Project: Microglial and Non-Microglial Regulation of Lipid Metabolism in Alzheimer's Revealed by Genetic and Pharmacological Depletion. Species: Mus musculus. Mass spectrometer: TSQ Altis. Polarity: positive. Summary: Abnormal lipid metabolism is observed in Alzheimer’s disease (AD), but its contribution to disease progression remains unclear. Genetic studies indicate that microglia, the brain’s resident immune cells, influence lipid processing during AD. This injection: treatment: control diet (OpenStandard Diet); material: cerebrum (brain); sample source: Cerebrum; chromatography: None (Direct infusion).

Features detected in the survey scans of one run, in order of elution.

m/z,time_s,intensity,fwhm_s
972.0,331,2.1e5,13
925.3,331,1.9e5,11
603.8,331,1.9e5,18
627.5,331,1.8e5,12
651.0,331,1.7e5,12
616.8,331,1.5e5,19
666.1,331,1.4e5,17
985.1,332,2.0e5,6
921.3,332,1.8e5,4
947.6,333,2.1e5,22
988.0,333,2.0e5,9
975.5,333,2.0e5,17
611.1,333,1.4e5,4
664.4,333,1.3e5,4
960.1,334,1.8e5,7
662.9,334,1.8e5,43
686.3,334,1.5e5,16
977.4,334,1.4e5,4
612.1,334,1.1e5,18
951.6,335,2.0e5,10
904.3,335,1.8e5,12
931.3,335,1.8e5,20
613.4,335,1.7e5,15
936.2,335,1.7e5,10
602.5,335,1.7e5,79
629.1,335,1.6e5,10
619.0,335,1.5e5,6
671.5,335,1.4e5,8
991.8,336,1.9e5,8
867.2,336,1.9e5,9
978.0,336,1.9e5,14
635.7,336,1.2e5,28
980.3,337,2.0e5,21
929.1,337,1.7e5,24
663.5,337,1.7e5,42
996.1,337,2.1e5,13
935.3,337,2.1e5,23
998.1,337,1.9e5,14
905.1,337,1.9e5,22
615.5,338,2.1e5,9
